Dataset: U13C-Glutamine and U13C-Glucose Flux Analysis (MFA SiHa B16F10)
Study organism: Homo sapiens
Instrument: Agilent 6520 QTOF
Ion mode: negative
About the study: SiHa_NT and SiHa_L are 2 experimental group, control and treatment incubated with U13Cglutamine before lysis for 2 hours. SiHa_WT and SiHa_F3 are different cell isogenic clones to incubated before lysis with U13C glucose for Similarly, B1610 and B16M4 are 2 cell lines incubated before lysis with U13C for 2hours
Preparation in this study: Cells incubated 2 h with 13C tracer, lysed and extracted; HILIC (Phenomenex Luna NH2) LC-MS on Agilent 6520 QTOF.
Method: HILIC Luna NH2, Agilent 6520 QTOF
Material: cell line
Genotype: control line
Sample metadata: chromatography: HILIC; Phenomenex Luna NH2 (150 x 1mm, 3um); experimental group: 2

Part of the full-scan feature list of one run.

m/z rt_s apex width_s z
443.131 782 1.2e3 73 -
276.097 782 9.7e2 12 -
134.973 783 2.5e3 132 -
331.266 783 1.4e3 30 -
227.202 784 1.1e3 83 -
98.952 785 3.0e3 132 -
286.972 787 1.8e3 11 -
201.027 788 9.5e2 11 -
162.961 789 1.4e3 63 -
258.924 789 1.1e3 60 -
352.861 791 1.0e3 25 -
120.037 792 1.4e3 24 -
158.951 792 1.3e3 55 -
254.906 793 1.5e3 40 1
192.067 793 1.2e3 7 -
261.059 793 1.1e3 9 -
314.923 793 1.0e3 28 -
167.020 794 3.4e3 18 -
314.929 795 1.0e3 11 -
253.023 796 1.5e3 51 -
216.921 796 1.4e3 47 -
247.046 797 2.2e3 40 -
174.059 797 2.0e3 52 -
138.943 798 3.0e3 83 -
208.070 798 1.4e3 116 -
211.078 798 1.1e3 39 -
198.911 799 1.1e3 68 -
202.052 799 1.1e3 50 -
333.060 800 2.9e3 20 -
195.085 800 1.3e3 4 -
230.927 801 2.2e3 61 -
271.099 801 1.8e3 10 -
222.925 801 1.4e3 28 -
255.023 801 1.1e3 27 -
263.011 802 1.1e3 6 -
131.082 804 2.0e3 103 -
325.025 804 1.1e3 38 -
246.899 804 1.1e3 15 -
336.071 804 9.5e2 14 -
350.869 806 1.0e3 14 -
235.181 807 1.2e3 62 -
233.924 807 1.0e3 52 -
204.913 808 1.6e3 58 -
124.963 808 1.3e3 73 -
193.054 809 1.3e3 24 -
416.268 809 1.2e3 36 -
230.928 810 1.4e3 9 -
433.291 810 1.2e3 60 -
164.966 812 1.4e3 12 -
447.276 812 1.2e3 30 -
259.977 812 1.1e3 5 -
258.920 812 1.0e3 15 -
285.046 813 9.6e2 19 -
259.975 815 1.5e3 13 1
262.998 815 1.1e3 17 -
115.004 815 1.1e3 12 -
136.043 816 2.5e3 19 -
253.021 817 1.6e3 15 -
197.012 817 1.2e3 7 -
208.066 817 1.1e3 9 -
158.951 817 1.0e3 17 -
157.021 818 3.3e3 19 -
155.010 818 2.0e3 20 -
154.056 818 1.6e3 8 -
194.004 818 1.4e3 15 -
232.063 818 9.8e2 10 -
156.018 819 2.6e3 16 -
289.061 819 1.4e3 17 -
211.075 820 1.0e3 35 -
133.035 821 3.4e3 12 -
285.098 821 1.7e3 21 -
208.068 821 1.3e3 9 -
158.024 821 1.3e3 11 -
313.989 821 1.2e3 26 -
325.048 821 1.2e3 11 -
275.999 822 2.1e3 23 -
303.073 822 2.0e3 13 -
304.072 822 1.9e3 14 -
305.077 822 1.5e3 10 -
277.002 822 1.2e3 18 -
347.036 822 1.1e3 11 -
120.039 823 2.1e3 6 -
306.078 823 1.8e3 22 -
313.984 823 1.3e3 12 -
285.997 823 1.1e3 16 -
362.055 824 1.6e3 13 -
212.032 824 1.1e3 17 -
315.989 824 1.0e3 13 -
379.956 824 9.8e2 24 -
339.069 825 2.9e3 13 -
131.045 825 2.9e3 19 -
301.066 825 1.7e3 16 -
129.039 825 1.7e3 18 -
321.101 825 1.5e3 15 -
343.082 825 1.3e3 14 -
323.047 825 1.1e3 14 -
328.063 825 1.1e3 13 -
302.069 825 1.0e3 12 -
133.038 826 3.0e3 12 -
320.098 826 2.7e3 15 -
210.025 826 2.5e3 22 -
129.037 826 2.2e3 10 -
363.057 826 1.6e3 14 -
250.032 826 1.4e3 6 -
148.162 826 1.0e3 13 -
288.005 826 1.0e3 11 -
318.090 827 3.5e3 12 -
337.062 827 2.3e3 15 1
341.075 827 2.2e3 15 -
361.051 827 1.9e3 14 -
359.045 827 1.9e3 13 -
344.085 827 1.0e3 12 -
342.079 828 2.0e3 13 -
340.074 828 1.8e3 9 -
322.104 828 1.7e3 15 -
364.060 828 1.6e3 14 -
250.029 828 1.3e3 21 -
338.069 828 1.1e3 12 -
288.001 828 1.1e3 9 -
209.023 828 9.7e2 19 -
102.056 828 9.6e2 16 -
173.042 829 3.3e3 22 -
316.083 829 2.0e3 17 -
273.992 831 3.4e3 23 -
208.063 832 1.3e3 4 -
274.048 832 1.0e3 8 -
211.030 833 1.3e3 24 -
345.090 833 1.1e3 17 -
691.977 834 1.8e3 4 -
968.004 834 9.9e2 7 -
253.027 835 1.3e3 20 -
416.266 835 9.7e2 18 -
274.053 837 1.4e3 13 -
196.996 837 1.2e3 10 -
473.287 837 1.1e3 49 -
285.048 838 1.4e3 25 -
164.967 838 1.0e3 6 -
208.068 841 1.2e3 23 -
406.158 841 1.1e3 16 -
232.065 841 1.0e3 17 -
198.962 842 1.4e3 29 -
233.047 843 2.3e3 52 -
404.234 843 1.1e3 23 -
271.098 844 1.8e3 112 -
249.035 844 1.4e3 7 -
489.289 844 9.4e2 56 -
243.044 845 1.8e3 19 -
549.085 845 1.3e3 18 -
548.079 845 1.2e3 17 -
391.283 845 1.0e3 24 -
672.134 846 3.1e3 20 1
174.059 846 1.9e3 76 -
546.073 846 1.5e3 24 -
167.079 846 1.4e3 28 -
202.055 846 1.2e3 27 -
662.102 847 2.1e3 23 -
572.068 847 2.0e3 18 -
544.068 847 1.4e3 17 -
542.059 847 1.2e3 19 -
567.051 848 3.4e3 21 1
192.070 848 1.5e3 25 -
547.077 848 1.5e3 20 -
285.096 848 1.4e3 21 -
473.282 848 1.1e3 15 -
154.061 848 1.1e3 35 -
254.907 848 1.0e3 12 -
689.099 848 1.0e3 24 -
562.035 849 1.7e3 19 1
275.105 849 1.5e3 41 -
227.201 849 1.2e3 37 -
221.060 850 3.2e3 23 -
432.262 850 1.2e3 65 -
274.056 851 9.8e2 8 -
250.073 851 9.5e2 32 -
177.038 852 2.0e3 58 -
261.124 852 9.9e2 23 -
285.098 854 1.6e3 53 -
196.997 854 1.1e3 14 -
475.297 855 9.8e2 60 -
331.264 855 9.7e2 9 -
185.090 857 1.4e3 46 -
306.073 857 1.3e3 35 -
164.967 858 1.2e3 12 -
459.304 858 9.6e2 48 -
880.021 859 2.3e3 7 -
235.181 859 1.5e3 18 -
691.973 860 2.3e3 9 -
1030.015 860 1.3e3 7 -
336.895 860 9.9e2 6 -
331.268 861 1.1e3 7 -
260.025 861 9.7e2 12 -
289.061 863 1.4e3 19 -
202.052 864 1.0e3 24 -
285.045 865 1.6e3 39 -
253.021 866 1.9e3 44 -
196.993 867 1.3e3 42 -
291.096 867 1.1e3 11 -
292.891 868 3.4e3 32 -
146.040 868 1.8e3 6 -
433.292 868 1.8e3 67 -
